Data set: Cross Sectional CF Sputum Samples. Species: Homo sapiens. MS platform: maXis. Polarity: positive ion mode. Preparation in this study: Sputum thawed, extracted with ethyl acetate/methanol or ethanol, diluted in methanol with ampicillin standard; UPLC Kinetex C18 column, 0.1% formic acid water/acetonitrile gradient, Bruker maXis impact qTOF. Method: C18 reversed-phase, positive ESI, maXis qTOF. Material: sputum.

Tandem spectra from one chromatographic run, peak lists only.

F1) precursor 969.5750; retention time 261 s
Ion m/z, rel. int.
169.1321, 14
324.2245, 24
395.3038, 16
423.3019, 25
547.2878, 100
548.2902, 38
606.3298, 13
650.2925, 19
738.4577, 16
739.4517, 13
743.4063, 46
744.4045, 26
781.3945, 21
969.5717, 50

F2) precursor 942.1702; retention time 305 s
Ion m/z, rel. int.
258.1548, 44
260.1485, 46
350.1655, 44
444.2035, 43
445.2852, 47
450.2379, 100
563.3254, 84
590.8395, 58
647.3101, 43
662.3902, 77
666.3281, 42
775.4733, 40
819.9107, 55
861.4592, 41

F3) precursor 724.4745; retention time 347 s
Ion m/z, rel. int.
134.9979, 10
144.1226, 10
213.2014, 10
227.1699, 15
251.1540, 10
302.1792, 10
310.2675, 16
314.0109, 10
317.1432, 12
337.2772, 10
437.1918, 100
438.1948, 37
439.1998, 18
496.2446, 10

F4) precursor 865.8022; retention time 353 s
Ion m/z, rel. int.
139.0584, 15
202.0815, 15
249.1951, 17
259.1026, 20
372.1913, 22
399.2684, 17
437.1973, 24
438.2014, 15
453.1652, 100
454.1701, 36
598.2612, 17
605.3225, 19
616.7671, 15
837.9688, 16

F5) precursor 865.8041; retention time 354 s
Ion m/z, rel. int.
119.0492, 10
135.0049, 9
233.0350, 13
259.1065, 21
293.0164, 11
293.1049, 9
298.1086, 10
372.1835, 15
420.2645, 10
437.1900, 49
453.1664, 100
454.1703, 30
455.1705, 17
597.2748, 11

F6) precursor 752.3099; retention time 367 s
Ion m/z, rel. int.
101.0725, 5
136.0757, 7
184.0692, 9
187.1418, 7
215.1332, 6
249.1568, 6
283.1367, 5
337.1051, 15
338.1087, 6
388.2004, 5
437.1929, 100
438.1954, 26
439.2036, 11
453.1706, 5

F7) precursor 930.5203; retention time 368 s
Ion m/z, rel. int.
68.0765, 8
147.0794, 9
231.1694, 8
244.2368, 9
295.2085, 10
344.0366, 8
358.1705, 100
359.1721, 9
360.1806, 8
437.1946, 11
492.3070, 8
516.3011, 12
702.1382, 9
857.4393, 10

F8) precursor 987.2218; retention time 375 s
Ion m/z, rel. int.
87.0560, 4
212.1055, 7
230.1175, 5
260.1649, 5
341.1477, 5
358.1719, 100
359.1793, 17
360.1769, 11
401.1456, 4
437.1988, 12
438.1849, 5
471.2633, 10
487.0019, 4
833.4561, 5

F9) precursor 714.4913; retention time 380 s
Ion m/z, rel. int.
48.0606, 4
147.0658, 4
198.0950, 4
211.2048, 8
242.1504, 4
252.2669, 6
264.2691, 13
282.2786, 100
282.3186, 5
283.2809, 32
300.2913, 10
301.2973, 6
338.3011, 4
437.1852, 7

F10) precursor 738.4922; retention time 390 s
Ion m/z, rel. int.
101.0745, 6
184.0709, 26
226.1166, 5
288.1301, 7
323.1558, 8
324.2885, 8
369.1922, 6
377.3150, 5
435.1724, 5
437.1928, 100
438.1937, 33
438.2525, 7
439.1990, 11
592.3201, 6

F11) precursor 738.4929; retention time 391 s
Ion m/z, rel. int.
127.0059, 6
184.0718, 16
185.0773, 6
293.2787, 6
318.1322, 6
324.2895, 14
362.2734, 6
437.1936, 100
437.2836, 6
438.1928, 32
439.1923, 14
455.1987, 8
478.7595, 7
615.2299, 9

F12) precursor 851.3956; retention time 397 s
Ion m/z, rel. int.
136.0716, 5
144.9615, 6
175.1291, 7
198.9716, 5
199.1820, 5
207.9971, 15
321.1400, 5
327.1618, 6
437.1926, 100
438.1965, 32
439.2010, 11
439.7988, 5
568.2680, 5
697.3208, 6

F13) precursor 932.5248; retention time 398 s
Ion m/z, rel. int.
207.9912, 21
296.8669, 11
332.1134, 13
357.2802, 10
437.2027, 13
459.2602, 16
460.2530, 16
518.3182, 100
518.4321, 11
518.5560, 11
519.3262, 34
591.2551, 15
727.3808, 11
796.1327, 12

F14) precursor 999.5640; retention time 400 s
Ion m/z, rel. int.
129.1043, 11
184.0702, 18
204.0848, 9
333.1755, 11
339.2875, 21
340.2907, 16
476.2713, 100
477.2705, 23
480.2772, 10
508.3083, 10
511.2661, 10
518.3195, 12
546.2734, 86
547.2827, 19

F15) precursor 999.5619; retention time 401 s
Ion m/z, rel. int.
230.1125, 13
339.2869, 100
340.2919, 27
433.2307, 16
476.2729, 47
477.2750, 32
478.2819, 14
480.3076, 30
481.3118, 17
496.3355, 30
497.3420, 31
518.3167, 23
546.2826, 65
547.2808, 31

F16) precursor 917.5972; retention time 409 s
Ion m/z, rel. int.
198.0543, 5
339.2885, 41
340.2923, 8
438.2961, 43
439.3010, 7
440.3127, 9
460.2817, 4
462.2974, 18
463.2996, 10
480.3069, 100
481.3111, 32
482.2716, 9
502.2890, 4
545.3372, 6

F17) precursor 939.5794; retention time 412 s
Ion m/z, rel. int.
104.1138, 13
186.0676, 14
459.2425, 19
460.2732, 51
482.2595, 21
482.3617, 19
496.3332, 17
502.2874, 100
503.2902, 21
504.2936, 18
504.3405, 69
505.3451, 17
544.3426, 30
545.3331, 17

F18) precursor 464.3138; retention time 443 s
Ion m/z, rel. int.
89.0594, 59
89.9452, 69
109.0980, 55
140.0683, 64
142.0278, 58
179.0922, 65
186.1029, 57
213.1289, 57
218.0940, 81
319.1706, 66
323.1830, 70
337.1654, 59
339.1719, 62
377.1957, 100

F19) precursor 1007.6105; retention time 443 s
Ion m/z, rel. int.
104.1068, 14
228.1297, 9
482.3236, 15
487.2778, 12
505.3063, 8
524.3716, 100
525.3729, 40
526.2840, 37
526.3650, 16
546.3529, 16
547.3666, 19
575.1450, 9
607.1874, 10
876.4146, 9

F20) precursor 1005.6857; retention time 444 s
Ion m/z, rel. int.
99.0224, 11
104.1058, 28
105.1131, 11
213.1578, 10
299.1320, 10
444.9666, 10
524.3711, 100
525.3710, 43
526.3661, 13
527.3076, 10
527.3690, 12
546.3487, 30
547.3561, 12
795.8584, 10

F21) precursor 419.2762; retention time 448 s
Ion m/z, rel. int.
116.0705, 12
157.0537, 11
165.9863, 19
177.1290, 10
230.1519, 10
233.2323, 10
281.1307, 10
284.1385, 12
293.1335, 19
318.1283, 11
321.1529, 11
340.1099, 10
363.1552, 14
419.2760, 100

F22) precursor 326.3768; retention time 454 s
Ion m/z, rel. int.
57.0807, 5
88.0621, 6
104.9642, 4
123.0424, 5
129.0704, 5
134.1559, 5
177.1206, 5
184.2004, 9
186.2194, 45
187.2301, 14
211.0816, 5
260.1130, 6
265.2454, 5
326.3752, 100

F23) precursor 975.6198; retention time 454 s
Ion m/z, rel. int.
133.0621, 14
199.0526, 12
228.1292, 12
283.1703, 19
294.0817, 14
357.2198, 12
414.1283, 13
450.0164, 12
510.2891, 100
510.3865, 69
511.2934, 14
511.3909, 12
512.2914, 14
630.6431, 12

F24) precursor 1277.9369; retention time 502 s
Ion m/z, rel. int.
184.0727, 21
707.2615, 8
732.5427, 8
754.5364, 9
755.5510, 13
756.5536, 13
758.5674, 100
759.5707, 54
759.6367, 9
760.5764, 36
761.6029, 10
780.5470, 7
781.5567, 10
782.5729, 8

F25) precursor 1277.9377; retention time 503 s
Ion m/z, rel. int.
184.0723, 15
754.5383, 16
755.5321, 13
756.5571, 6
757.5265, 6
758.5688, 100
758.6852, 7
759.5724, 47
759.6536, 7
759.6896, 7
760.5757, 12
763.3182, 6
780.5439, 8
781.5468, 8

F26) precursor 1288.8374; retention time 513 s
Ion m/z, rel. int.
86.0942, 9
184.0738, 25
560.4187, 9
586.4225, 9
754.5321, 13
755.3100, 11
755.5341, 30
756.5524, 9
756.5918, 9
757.9347, 8
758.5677, 100
759.5767, 33
760.5824, 23
780.5698, 8

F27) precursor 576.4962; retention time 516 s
Ion m/z, rel. int.
104.0073, 11
125.0041, 11
127.0438, 12
176.1061, 10
219.1751, 57
220.1776, 16
298.3094, 100
299.3158, 41
300.3124, 11
301.3157, 10
305.2168, 10
475.3820, 10
482.2489, 10
576.4948, 67

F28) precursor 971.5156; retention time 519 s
Ion m/z, rel. int.
104.1053, 8
184.0761, 8
275.0570, 8
335.2186, 100
336.2212, 10
337.1049, 33
338.0963, 7
394.0822, 15
431.7601, 7
637.3035, 15
659.2817, 38
659.3876, 7
660.2900, 16
780.5457, 9

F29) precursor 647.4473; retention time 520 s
Ion m/z, rel. int.
86.0978, 11
95.0862, 10
170.0341, 8
200.8547, 8
219.1078, 9
264.0880, 8
310.1407, 11
323.3150, 9
333.6950, 9
334.3126, 10
335.2175, 100
337.1022, 10
338.1047, 11
515.3968, 8

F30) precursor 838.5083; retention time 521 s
Ion m/z, rel. int.
128.1080, 18
175.1553, 15
184.0718, 100
186.0730, 17
597.4862, 22
636.4167, 15
721.4796, 31
722.4843, 19
777.6018, 18
780.5516, 93
782.5314, 23
782.5853, 31
835.5904, 25
838.5021, 18
